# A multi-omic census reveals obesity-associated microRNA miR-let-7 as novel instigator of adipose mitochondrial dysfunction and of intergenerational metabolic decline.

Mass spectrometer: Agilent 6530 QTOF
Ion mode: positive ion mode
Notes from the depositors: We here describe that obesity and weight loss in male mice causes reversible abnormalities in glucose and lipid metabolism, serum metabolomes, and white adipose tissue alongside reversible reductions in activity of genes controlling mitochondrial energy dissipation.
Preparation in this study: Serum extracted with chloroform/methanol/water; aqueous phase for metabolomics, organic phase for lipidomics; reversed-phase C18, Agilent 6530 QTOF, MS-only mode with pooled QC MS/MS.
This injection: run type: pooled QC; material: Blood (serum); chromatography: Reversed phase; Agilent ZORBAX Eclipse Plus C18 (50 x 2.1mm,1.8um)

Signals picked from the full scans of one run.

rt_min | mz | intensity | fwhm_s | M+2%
6.07 | 625.240 | 1.4e3 | 4 | -
6.07 | 620.275 | 9.3e2 | 2 | -
6.07 | 500.377 | 7.6e2 | 4 | -
6.07 | 943.990 | 6.8e2 | 20 | -
6.07 | 663.195 | 1.5e3 | 4 | -
6.07 | 420.315 | 1.2e3 | 9 | -
6.08 | 378.240 | 3.0e3 | 2 | -
6.08 | 272.255 | 1.8e3 | 2 | -
6.08 | 669.270 | 6.9e2 | 2 | -
6.08 | 121.138 | 1.4e3 | 3 | -
6.08 | 620.287 | 8.4e2 | 2 | -
6.08 | 223.990 | 8.2e2 | 4 | -
6.08 | 379.242 | 7.4e2 | 2 | -
6.08 | 332.206 | 7.1e2 | 3 | -
6.09 | 145.986 | 7.2e2 | 3 | -
6.09 | 301.075 | 1.7e3 | 2 | -
6.10 | 691.247 | 3.2e3 | 4 | -
6.10 | 223.168 | 1.1e3 | 7 | -
6.10 | 270.315 | 2.6e3 | 2 | -
6.10 | 707.227 | 7.2e2 | 4 | -
6.10 | 137.094 | 7.1e2 | 1 | -
6.11 | 155.106 | 3.7e3 | 2 | -
6.11 | 109.101 | 1.7e3 | 2 | -
6.11 | 669.265 | 1.1e3 | 2 | -
6.11 | 707.215 | 7.3e2 | 3 | -
6.12 | 524.369 | 1.4e3 | 32 | -
6.12 | 241.121 | 7.1e2 | 2 | -
6.12 | 223.986 | 6.8e2 | 1 | -
6.13 | 355.262 | 1.9e3 | 2 | -
6.13 | 735.278 | 1.4e3 | 3 | -
6.13 | 713.293 | 6.8e2 | 3 | -
6.13 | 195.174 | 3.3e3 | 2 | -
6.13 | 426.322 | 2.9e3 | 2 | -
6.14 | 177.163 | 1.4e3 | 2 | -
6.14 | 132.100 | 8.3e2 | 6 | -
6.14 | 233.153 | 2.6e3 | 2 | -
6.14 | 261.146 | 1.3e3 | 4 | -
6.14 | 239.164 | 1.1e3 | 3 | -
6.14 | 366.241 | 9.7e2 | 3 | -
6.14 | 100.155 | 8.7e2 | 5 | -
6.15 | 457.272 | 9.1e2 | 10 | -
6.15 | 136.048 | 8.5e2 | 3 | -
6.17 | 342.372 | 3.5e3 | 2 | -
6.17 | 219.139 | 9.1e2 | 3 | -
6.17 | 156.040 | 8.7e2 | 7 | -
6.17 | 90.506 | 6.7e2 | 10 | -
6.17 | 332.204 | 7.5e2 | 6 | -
6.18 | 121.140 | 1.5e3 | 7 | -
6.18 | 409.235 | 8.1e2 | 5 | -
6.18 | 351.208 | 7.6e2 | 5 | -
6.18 | 293.149 | 7.2e2 | 2 | -
6.18 | 114.068 | 1.2e3 | 5 | -
6.19 | 255.159 | 3.6e3 | 2 | -
6.19 | 272.188 | 1.6e3 | 2 | -
6.20 | 167.107 | 8.4e2 | 2 | -
6.21 | 442.301 | 1.0e3 | 8 | -
6.22 | 409.227 | 1.3e3 | 7 | -
6.23 | 276.159 | 1.6e3 | 4 | -
6.23 | 182.978 | 1.1e3 | 10 | -
6.23 | 223.990 | 1.1e3 | 10 | -
6.23 | 495.201 | 1.1e3 | 7 | -
6.25 | 479.226 | 2.2e3 | 6 | -
6.25 | 261.148 | 2.7e3 | 3 | -
6.25 | 288.097 | 1.0e3 | 2 | -
6.26 | 188.071 | 1.8e3 | 2 | -
6.27 | 90.507 | 7.2e2 | 6 | -
6.29 | 106.086 | 9.5e2 | 4 | -
6.29 | 294.170 | 8.7e2 | 2 | -
6.29 | 367.201 | 6.9e2 | 3 | -
6.29 | 195.174 | 1.2e3 | 3 | -
6.29 | 156.042 | 9.4e2 | 9 | -
6.29 | 391.206 | 9.0e2 | 2 | -
6.29 | 136.049 | 8.8e2 | 20 | -
6.29 | 558.419 | 7.1e2 | 5 | -
6.30 | 177.162 | 7.5e2 | 2 | -
6.30 | 178.121 | 7.3e2 | 16 | -
6.31 | 409.278 | 2.0e3 | 2 | -
6.31 | 393.308 | 4.0e3 | 2 | -
6.31 | 279.156 | 2.0e3 | 6 | -
6.32 | 228.266 | 1.3e3 | 3 | -
6.32 | 241.177 | 9.0e2 | 4 | -
6.32 | 205.146 | 7.8e2 | 2 | -
6.32 | 433.331 | 6.8e2 | 10 | -
6.33 | 421.319 | 7.5e2 | 7 | -
6.33 | 274.199 | 7.2e2 | 4 | -
6.33 | 114.067 | 1.6e3 | 44 | -
6.33 | 249.112 | 1.3e3 | 3 | -
6.33 | 943.991 | 8.4e2 | 13 | -
6.34 | 249.204 | 3.5e3 | 3 | -
6.34 | 304.177 | 1.2e3 | 2 | -
6.34 | 266.231 | 7.0e2 | 2 | -
6.34 | 249.207 | 3.6e3 | 4 | -
6.34 | 309.132 | 2.4e3 | 2 | -
6.35 | 145.985 | 1.2e3 | 6 | -
6.35 | 342.373 | 2.6e3 | 2 | -
6.36 | 457.271 | 1.5e3 | 13 | -
6.36 | 172.168 | 1.4e3 | 2 | -
6.37 | 367.208 | 1.7e3 | 2 | -
6.37 | 345.229 | 1.8e3 | 2 | -
6.37 | 524.370 | 1.2e3 | 17 | -
6.37 | 327.212 | 7.5e2 | 2 | -
6.37 | 352.334 | 7.4e2 | 2 | -
6.37 | 89.508 | 7.3e2 | 6 | -
6.38 | 439.208 | 2.0e3 | 6 | -
6.38 | 263.128 | 1.9e3 | 3 | -
6.38 | 402.239 | 1.5e3 | 3 | -
6.38 | 145.077 | 9.6e2 | 6 | -
6.39 | 274.273 | 8.5e2 | 2 | -
6.40 | 402.357 | 3.0e3 | 2 | -
6.40 | 90.508 | 9.2e2 | 6 | -
6.40 | 418.280 | 8.9e2 | 5 | -
6.40 | 503.150 | 7.9e2 | 4 | -
6.41 | 269.175 | 1.8e3 | 4 | -
6.41 | 487.167 | 1.8e3 | 3 | -
6.41 | 222.184 | 1.4e3 | 2 | -
6.41 | 311.187 | 2.8e3 | 2 | -
6.41 | 245.079 | 2.3e3 | 2 | -
6.41 | 178.120 | 1.0e3 | 4 | -
6.41 | 351.208 | 7.8e2 | 4 | -
6.41 | 433.326 | 7.1e2 | 8 | -
6.42 | 227.198 | 1.1e3 | 3 | -
6.42 | 332.332 | 3.6e3 | 2 | -
6.42 | 137.133 | 9.4e2 | 3 | -
6.42 | 182.979 | 7.0e2 | 2 | -
6.43 | 457.157 | 4.2e3 | 3 | -
6.43 | 473.132 | 2.8e3 | 2 | -
6.43 | 458.271 | 7.2e2 | 6 | -
6.43 | 794.498 | 6.8e2 | 3 | -
6.44 | 228.270 | 1.4e3 | 9 | -
6.44 | 452.203 | 1.3e3 | 2 | -
6.44 | 493.242 | 1.0e3 | 6 | -
6.44 | 309.139 | 6.7e2 | 4 | -
6.44 | 482.371 | 9.0e2 | 3 | -
6.44 | 394.311 | 8.8e2 | 3 | -
6.44 | 333.204 | 7.7e2 | 3 | -
6.45 | 468.308 | 2.3e3 | 2 | -
6.45 | 438.339 | 8.4e2 | 3 | -
6.46 | 387.194 | 4.2e3 | 2 | -
6.46 | 425.153 | 2.9e3 | 2 | -
6.46 | 221.150 | 9.1e2 | 1 | -
6.46 | 217.121 | 3.9e3 | 2 | -
6.46 | 425.147 | 2.5e3 | 2 | -
6.46 | 399.200 | 1.1e3 | 3 | -
6.46 | 137.130 | 8.3e2 | 3 | -
6.46 | 443.296 | 7.1e2 | 3 | -
6.47 | 140.068 | 2.1e3 | 27 | -
6.48 | 352.339 | 7.3e2 | 7 | -
6.49 | 382.272 | 3.0e3 | 3 | -
6.49 | 223.989 | 8.6e2 | 10 | -
6.49 | 340.361 | 8.6e2 | 7 | -
6.49 | 473.142 | 7.1e2 | 8 | -
6.49 | 158.154 | 7.0e2 | 10 | -
6.50 | 335.214 | 7.6e2 | 5 | -
6.50 | 145.113 | 7.1e2 | 3 | -
6.50 | 473.135 | 6.9e2 | 5 | -
6.50 | 511.099 | 1.3e3 | 2 | -
6.51 | 228.268 | 1.7e3 | 7 | -
6.52 | 147.984 | 8.3e2 | 7 | -
6.52 | 297.239 | 1.0e3 | 1 | -
6.52 | 342.372 | 9.4e2 | 7 | -
6.52 | 90.977 | 8.9e2 | 17 | -
6.52 | 358.365 | 7.3e2 | 2 | -
6.53 | 616.461 | 9.3e2 | 5 | -
6.53 | 518.319 | 8.7e2 | 3 | -
6.53 | 284.328 | 7.7e2 | 8 | -
6.53 | 512.332 | 1.1e3 | 4 | -
6.53 | 351.212 | 8.6e2 | 7 | -
6.54 | 507.258 | 1.4e3 | 6 | -
6.54 | 362.336 | 9.3e2 | 4 | -
6.54 | 361.338 | 6.9e2 | 9 | -
6.55 | 507.252 | 1.4e3 | 4 | -
6.55 | 122.090 | 9.9e2 | 2 | -
6.55 | 267.164 | 9.4e2 | 4 | -
6.55 | 487.180 | 8.9e2 | 2 | -
6.55 | 419.534 | 8.0e2 | 2 | -
6.55 | 361.348 | 7.3e2 | 3 | -
6.55 | 360.339 | 2.5e3 | 3 | -
6.55 | 508.266 | 9.7e2 | 4 | -
6.55 | 521.257 | 8.2e2 | 5 | -
6.55 | 173.079 | 6.8e2 | 2 | -
6.56 | 283.193 | 1.4e3 | 2 | -
6.56 | 433.327 | 1.2e3 | 3 | -
6.56 | 300.216 | 1.1e3 | 2 | -
6.56 | 559.227 | 9.5e2 | 3 | -
6.56 | 305.173 | 2.9e3 | 2 | -
6.57 | 471.174 | 1.6e3 | 3 | -
6.57 | 145.079 | 1.3e3 | 5 | -
6.58 | 147.982 | 7.1e2 | 3 | -
6.58 | 487.170 | 1.0e3 | 6 | -
6.59 | 393.242 | 9.4e2 | 3 | -
6.59 | 328.388 | 7.0e2 | 2 | -
6.60 | 172.095 | 6.9e2 | 6 | -
6.60 | 516.309 | 1.7e3 | 4 | -
6.60 | 422.322 | 6.8e2 | 3 | -
6.60 | 332.217 | 6.8e2 | 1 | -
6.61 | 178.122 | 9.1e2 | 12 | -
6.61 | 395.256 | 9.7e2 | 12 | -
6.61 | 145.115 | 7.5e2 | 2 | -
6.62 | 261.142 | 9.7e2 | 2 | -
6.62 | 209.190 | 3.3e3 | 4 | -
